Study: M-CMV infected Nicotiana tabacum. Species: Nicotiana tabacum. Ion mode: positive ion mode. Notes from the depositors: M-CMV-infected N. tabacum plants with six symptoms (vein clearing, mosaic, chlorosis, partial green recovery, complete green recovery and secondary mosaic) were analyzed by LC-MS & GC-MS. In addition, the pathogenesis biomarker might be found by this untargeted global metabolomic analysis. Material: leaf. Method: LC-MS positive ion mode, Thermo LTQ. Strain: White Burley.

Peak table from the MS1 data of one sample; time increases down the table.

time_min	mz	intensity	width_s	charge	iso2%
5.77	893.7	3.3e5	3	1	21
5.77	348.2	3.8e6	2	1	3
5.77	353.4	2.6e6	2	1	3
5.77	683.1	1.7e6	2	1	8
5.77	331.3	4.5e5	2	1	5
5.77	682.2	4.1e5	2	-	-
5.77	771.7	9.9e4	2	-	-
5.77	421.2	9.8e4	2	1	-
5.77	313.4	9.7e4	2	1	-
5.77	721.8	7.0e4	8	1	27
5.77	551.3	6.5e4	3	1	-
5.78	871.8	1.5e6	14	-	-
5.78	873.8	2.9e5	15	-	-
5.78	777.9	2.7e5	5	1	-
5.78	773.5	1.0e5	3	-	-
5.78	949.3	5.4e4	2	1	-
5.79	96.7	4.2e5	7	1	-
5.79	601.5	1.9e5	2	1	22
5.79	600.7	6.4e4	2	-	-
5.80	827.8	5.6e4	3	1	-
5.81	301.3	7.3e4	13	1	-
5.81	86.8	3.2e5	8	-	-
5.81	609.5	5.5e4	2	1	-
5.82	779.9	9.5e4	6	1	22
5.83	937.6	5.7e4	4	1	-
5.83	774.6	5.3e4	8	-	-
5.84	935.9	8.3e4	5	1	-
5.85	941.9	2.0e5	6	1	24
5.86	771.8	1.1e6	3	1	14
5.86	766.5	5.8e5	3	1	11
5.86	765.8	7.1e4	4	-	-
5.86	808.3	6.2e4	3	-	-
5.87	813.8	2.2e5	3	1	15
5.87	429.5	7.8e4	3	1	-
5.91	431.4	5.6e4	2	-	-
5.92	550.9	5.4e4	3	-	-
5.93	551.5	3.6e5	2	1	-
5.93	599.4	2.5e5	2	1	15
5.93	568.6	1.8e5	2	1	14
5.93	803.8	1.6e5	5	1	-
5.93	653.6	7.6e4	2	1	18
5.94	811.8	2.2e5	2	1	-
5.96	786.8	6.2e4	7	1	-
5.97	808.8	7.0e4	2	1	21
5.97	806.7	5.5e4	3	1	-
5.97	663.6	5.3e4	3	1	16
5.97	284.4	1.8e5	2	1	6
5.97	961.9	1.1e5	3	1	21
5.98	865.3	5.8e4	5	1	26
5.99	956.5	7.5e4	3	1	22
6.00	792.4	3.6e6	3	1	12
6.00	613.7	5.4e5	2	1	13
6.00	791.7	5.1e5	3	-	-
6.00	391.2	3.5e5	2	1	-
6.00	413.5	5.8e4	2	1	-
6.02	797.8	2.4e6	5	1	15
6.02	388.0	7.7e4	2	1	-
6.03	376.2	3.4e6	2	1	4
6.03	739.1	3.0e6	2	1	4
6.03	381.5	1.8e6	2	1	4
6.03	359.3	4.9e5	2	1	3
6.03	714.4	3.7e5	2	1	16
6.03	341.5	7.6e4	2	-	-
6.04	736.9	2.1e5	3	1	-
6.06	602.5	8.4e4	3	1	10
6.06	607.8	7.8e4	3	-	-
6.08	700.6	1.6e5	5	1	-
6.09	593.5	1.6e5	2	1	12
6.11	805.7	6.0e6	3	1	5
6.11	810.6	1.1e6	3	-	-
6.11	417.5	5.8e5	3	1	4
6.11	826.8	1.2e5	3	1	26
6.11	801.9	6.2e4	3	-	-
6.12	395.3	1.3e7	2	1	4
6.12	811.2	7.7e6	2	1	10
6.12	714.4	4.3e5	2	1	14
6.12	411.8	4.1e5	2	-	-
6.12	802.8	1.7e5	3	-	-
6.13	809.8	2.5e5	3	-	-
6.13	410.8	9.7e4	3	-	-
6.16	589.5	1.9e5	3	1	15
6.16	611.4	1.6e5	6	1	-
6.16	613.7	1.5e5	4	1	-
6.16	906.1	6.1e4	4	1	-
6.17	608.5	9.3e5	4	1	-
6.17	699.9	1.1e5	8	-	-
6.17	962.5	5.6e4	5	1	25
6.18	967.9	1.6e5	4	1	20
6.20	610.5	3.8e5	6	-	-
6.21	634.5	4.0e5	4	1	11
6.21	798.2	6.4e4	4	-	-
6.21	803.8	6.6e4	4	-	-
6.22	594.3	6.1e4	3	1	18
6.23	931.8	5.4e5	2	1	15
6.23	926.4	4.1e5	2	1	18
6.23	798.5	7.3e4	5	1	-
6.23	925.7	6.4e4	1	-	-
6.23	701.5	1.3e5	10	1	-
6.24	160.9	8.2e4	11	-	-
6.24	845.4	8.1e4	4	1	-
